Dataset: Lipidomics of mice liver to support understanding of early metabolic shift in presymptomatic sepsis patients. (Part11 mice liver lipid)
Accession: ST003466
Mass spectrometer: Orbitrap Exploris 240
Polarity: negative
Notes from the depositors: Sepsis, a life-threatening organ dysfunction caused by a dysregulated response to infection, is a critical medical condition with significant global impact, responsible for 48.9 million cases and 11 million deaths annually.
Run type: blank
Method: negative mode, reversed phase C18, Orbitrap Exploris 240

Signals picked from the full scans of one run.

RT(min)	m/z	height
18.14	408.886	2.8e4
18.14	713.775	2.8e4
18.14	575.801	2.7e4
18.14	637.834	2.4e4
18.15	664.828	2.9e4
18.15	461.115	2.8e4
18.16	877.838	3.2e4
18.16	227.493	3.0e4
18.16	655.815	3.0e4
18.17	515.131	3.6e4
18.17	657.828	3.5e4
18.17	424.833	3.2e4
18.17	475.175	2.7e4
18.18	511.885	4.0e4
18.18	394.891	3.0e4
18.18	790.772	2.9e4
18.19	747.805	3.3e4
18.19	588.827	2.7e4
18.21	227.496	2.7e4
18.22	657.889	3.6e4
18.22	597.134	3.4e4
18.22	710.760	3.2e4
18.22	290.856	2.6e4
18.22	234.912	2.5e4
18.23	453.867	3.2e4
18.24	274.982	3.7e4
18.24	451.852	2.8e4
18.24	422.230	2.5e4
18.25	383.865	3.5e4
18.25	928.835	3.2e4
18.25	332.941	3.0e4
18.25	737.777	3.0e4
18.25	400.926	2.7e4
18.26	698.797	4.5e4
18.26	218.874	2.7e4
18.26	486.902	2.6e4
18.27	802.816	3.7e4
18.27	800.803	3.5e4
18.27	427.862	3.2e4
18.27	699.810	2.9e4
18.27	462.879	2.8e4
18.27	207.837	2.6e4
18.28	495.850	3.8e4
18.28	507.813	3.8e4
18.28	354.849	2.9e4
18.28	504.135	2.8e4
18.28	329.925	2.7e4
18.28	773.808	2.7e4
18.28	766.784	2.6e4
18.29	364.938	2.6e4
18.29	353.200	2.5e4
18.30	381.868	4.8e4
18.30	842.787	3.5e4
18.30	302.899	2.9e4
18.30	512.167	2.6e4
18.30	300.004	2.5e4
18.31	478.944	3.6e4
18.31	934.782	3.3e4
18.31	355.158	3.0e4
18.31	783.774	2.9e4
18.31	609.558	2.9e4
18.32	876.821	2.9e4
18.32	247.890	2.7e4
18.32	768.781	2.5e4
18.34	519.839	3.2e4
18.34	518.823	2.9e4
18.34	898.748	2.9e4
18.35	219.845	3.5e4
18.35	710.824	3.2e4
18.35	215.868	2.7e4
18.35	642.774	2.7e4
18.35	643.788	2.7e4
18.35	733.831	2.7e4
18.36	221.903	3.9e4
18.36	478.922	2.5e4
18.37	605.845	2.9e4
18.38	521.855	4.2e4
18.39	611.862	3.5e4
18.39	363.941	3.2e4
18.39	298.156	3.1e4
18.39	404.882	3.1e4
18.39	328.904	2.6e4
18.39	618.767	2.4e4
18.40	700.795	3.1e4
18.40	791.789	2.9e4
18.41	378.276	5.6e4
18.41	722.786	3.8e4
18.41	857.778	3.6e4
18.41	922.816	3.4e4
18.41	732.815	3.0e4
18.41	394.175	2.5e4
18.42	543.873	4.5e4
18.42	724.800	3.7e4
18.42	585.271	2.9e4
18.42	575.863	2.9e4
18.44	207.837	3.0e4
18.45	908.777	3.5e4
18.45	440.889	2.9e4
18.45	594.123	2.5e4
18.46	375.910	2.6e4
18.46	450.360	2.5e4
18.47	475.175	3.3e4
18.47	734.830	3.1e4
18.47	261.938	2.6e4
18.47	924.754	2.5e4
18.48	227.494	3.3e4
18.48	697.817	2.8e4
18.48	612.849	2.8e4
18.49	504.135	3.4e4
18.49	642.836	3.3e4
18.49	834.772	3.2e4
18.49	637.833	3.0e4
18.50	369.127	2.6e4
18.51	725.815	3.7e4
18.51	519.839	3.4e4
18.51	408.886	3.2e4
18.51	424.834	3.1e4
18.51	707.844	2.9e4
18.51	508.876	2.8e4
18.52	825.822	2.9e4
18.52	448.838	2.6e4
18.52	410.935	2.6e4
18.53	656.814	4.1e4
18.53	698.798	3.3e4
18.53	575.862	2.9e4
18.53	710.761	2.7e4
18.54	383.143	4.0e4
18.54	407.899	3.5e4
18.54	365.912	3.2e4
18.54	655.815	3.1e4
18.54	733.831	3.1e4
18.54	657.888	3.0e4
18.54	778.748	2.9e4
18.54	710.824	2.9e4
18.54	400.926	2.9e4
18.54	443.897	2.8e4
18.54	746.793	2.7e4
18.54	300.884	2.6e4
18.54	349.911	2.6e4
18.54	594.123	2.5e4
18.54	274.960	2.5e4
18.56	200.940	3.1e4
18.56	747.805	2.8e4
18.57	436.894	3.4e4
18.57	611.861	3.3e4
18.57	363.942	2.8e4
18.57	234.912	2.7e4
18.57	510.843	2.6e4
18.58	494.836	3.8e4
18.58	307.922	3.0e4
18.59	789.791	4.2e4
18.59	417.899	3.7e4
18.59	579.872	3.5e4
18.59	790.773	3.1e4
18.59	585.270	2.8e4
18.60	367.244	2.6e4
18.60	647.860	2.5e4
18.61	867.808	4.1e4
18.61	359.187	3.6e4
18.61	364.938	3.2e4
18.61	583.889	3.1e4
18.61	205.840	2.8e4
18.62	664.827	4.4e4
18.62	569.845	3.0e4
18.63	461.881	5.8e4
18.63	284.924	4.5e4
18.63	622.877	3.0e4
18.63	442.855	2.9e4
18.63	247.890	2.8e4
18.63	712.757	2.6e4
18.63	735.844	2.6e4
18.64	665.844	4.3e4
18.64	298.156	3.1e4
18.65	679.819	5.1e4
18.65	475.175	4.2e4
18.65	733.831	4.0e4
18.65	460.865	3.6e4
18.65	300.884	2.9e4
18.67	475.857	3.4e4
18.67	324.869	3.2e4
18.67	557.202	2.7e4
18.67	607.328	2.4e4
18.68	588.827	3.1e4
18.68	404.881	2.5e4
18.69	908.777	2.9e4
18.69	711.775	2.7e4
18.70	356.846	3.3e4
18.70	793.802	3.2e4
18.71	282.941	4.5e4
18.71	711.837	3.3e4
18.72	791.792	2.8e4
18.72	217.866	2.6e4
18.72	563.836	2.4e4
18.73	462.880	3.6e4
18.73	766.785	3.4e4
18.73	200.940	2.8e4
18.73	454.926	2.8e4
18.73	478.923	2.5e4
18.73	429.859	2.4e4
18.74	642.773	3.2e4
18.74	207.837	2.6e4
18.74	250.965	2.6e4
18.75	220.871	3.2e4
18.75	205.840	2.7e4
18.76	802.817	3.4e4
18.76	400.927	2.7e4
18.76	305.849	2.5e4
18.76	601.804	2.5e4
18.76	815.794	2.4e4
18.78	309.174	4.0e4
18.78	612.848	3.6e4
18.78	735.845	3.4e4
18.78	546.932	3.4e4
18.78	494.836	3.1e4
18.78	669.789	3.1e4
18.78	317.892	2.9e4
18.78	461.116	2.7e4
18.78	643.789	2.5e4
18.80	757.836	3.6e4
18.81	583.890	2.7e4
18.82	422.836	3.2e4
18.82	852.816	3.0e4
18.82	656.814	2.6e4
18.82	665.121	2.6e4
18.83	842.788	4.1e4
18.83	764.770	3.9e4
18.83	575.801	3.5e4
18.83	722.786	3.2e4
18.83	692.849	3.0e4
18.84	478.390	5.1e4
18.85	789.793	4.4e4
18.86	575.863	3.6e4
18.86	422.230	3.3e4
18.86	303.852	3.1e4
18.87	443.897	3.3e4
18.88	657.829	3.5e4
18.90	354.849	3.6e4
18.90	834.772	2.8e4
18.90	793.804	2.7e4
18.90	612.848	2.6e4
18.90	337.206	2.5e4
18.92	976.764	3.9e4
18.92	583.118	3.1e4
18.92	934.782	2.8e4
18.92	396.891	2.8e4
18.93	433.128	3.3e4
18.93	624.861	2.6e4
18.94	515.131	4.8e4
18.94	723.802	4.0e4
18.94	358.861	3.7e4
18.94	543.162	3.3e4
18.94	644.769	3.1e4
18.94	311.943	2.6e4
18.95	339.912	3.2e4
18.95	790.772	3.1e4
18.95	585.271	2.7e4
18.96	654.799	3.8e4
18.96	766.785	2.9e4
18.96	492.109	2.8e4
18.96	462.879	2.5e4
18.97	340.203	4.3e4
18.97	597.134	3.2e4
18.97	298.156	3.0e4
18.97	643.850	2.9e4
18.97	852.819	2.8e4
18.97	832.757	2.8e4
18.97	724.800	2.8e4
18.97	256.955	2.7e4
18.97	622.877	2.7e4
18.97	698.797	2.5e4
18.97	589.841	2.5e4
18.98	712.756	2.8e4
18.98	247.890	2.6e4
18.99	702.877	3.0e4
19.01	408.886	3.4e4
19.01	209.155	2.7e4
19.01	692.849	2.7e4
19.01	659.828	2.6e4
19.02	207.837	3.3e4
19.03	442.855	3.1e4
19.03	424.833	3.0e4
19.03	210.950	2.6e4
19.04	232.932	4.3e4
19.04	489.214	3.8e4
19.04	512.927	2.7e4
19.04	557.201	2.6e4
19.04	588.827	2.4e4
19.05	521.854	3.1e4
19.06	734.829	3.6e4
19.06	300.884	3.2e4
19.06	710.761	2.9e4
19.06	227.496	2.7e4
19.06	344.998	2.5e4
19.07	494.106	3.3e4
19.07	271.921	2.6e4
19.07	562.823	2.4e4
19.08	315.877	5.8e4
19.08	664.828	4.2e4
19.08	669.791	2.8e4
19.08	396.891	2.8e4
19.09	791.792	3.8e4
19.09	908.777	3.6e4
19.09	622.878	3.3e4
19.09	609.558	2.8e4
19.09	645.786	2.8e4
19.09	242.898	2.5e4
19.09	433.128	2.5e4
19.10	384.862	4.7e4
19.10	207.976	3.1e4
19.11	410.162	4.5e4
19.11	239.949	3.7e4
19.11	359.187	3.1e4
19.11	396.146	3.1e4
19.11	928.836	3.0e4
19.11	205.840	3.0e4
19.13	611.861	3.8e4
19.13	732.815	3.7e4
19.13	349.912	3.7e4
19.13	935.795	2.9e4
19.13	657.828	2.8e4
19.13	271.228	2.6e4
19.13	303.939	2.5e4
19.14	692.847	3.6e4
19.14	779.764	2.7e4
19.14	631.823	2.5e4
19.15	793.802	2.6e4
19.16	654.798	5.3e4
19.16	790.775	4.1e4
19.16	247.890	4.0e4
19.16	340.899	3.9e4
19.16	318.952	3.6e4
19.16	518.823	3.5e4
19.16	417.899	3.2e4
19.16	657.888	2.8e4
19.16	780.746	2.6e4
19.17	593.122	3.4e4
19.17	976.764	2.8e4
19.18	427.862	3.9e4
19.18	507.814	2.8e4
19.19	854.829	3.8e4
19.19	791.789	3.3e4
19.19	607.328	2.9e4
19.19	305.849	2.8e4
19.19	825.824	2.7e4
19.19	297.869	2.5e4
19.20	519.838	4.3e4
19.20	647.860	3.9e4
19.20	579.871	2.6e4
19.20	461.116	2.5e4
19.21	986.792	2.5e4
19.22	408.887	2.8e4
19.23	298.156	2.7e4
19.25	495.849	3.9e4
19.25	476.873	3.0e4
19.25	637.832	2.7e4
19.26	288.859	5.7e4
19.26	254.101	2.5e4
19.27	303.939	3.8e4
19.27	723.803	3.8e4
19.27	656.813	3.4e4
19.27	488.886	3.0e4
19.27	725.877	2.8e4
19.28	261.938	2.9e4
19.28	329.926	2.8e4
19.28	574.848	2.7e4
19.28	396.891	2.7e4
19.29	715.847	3.0e4
19.29	483.824	2.9e4
19.30	237.049	2.7e4
19.31	657.827	3.7e4
19.31	391.004	3.6e4
19.31	385.880	3.1e4
19.31	375.910	3.0e4
19.31	512.167	3.0e4
19.31	852.816	2.7e4
19.32	443.897	4.4e4
19.32	669.790	3.8e4
19.32	344.997	3.1e4
19.33	544.861	3.2e4
19.33	583.118	3.0e4
19.33	354.849	2.9e4
19.33	609.557	2.6e4
19.34	453.867	2.8e4
19.35	579.872	3.4e4
19.35	643.850	3.0e4
19.35	815.794	2.9e4
19.37	842.787	4.3e4
19.37	724.803	4.3e4
19.37	802.817	3.4e4
19.37	601.804	3.1e4
19.37	488.885	2.9e4
19.37	507.814	2.7e4
19.38	200.940	3.6e4
19.38	612.848	3.2e4
19.38	643.789	3.2e4
19.38	925.767	3.1e4
19.38	510.844	2.8e4
19.39	448.838	3.3e4
19.39	438.874	3.2e4
19.39	611.149	2.5e4
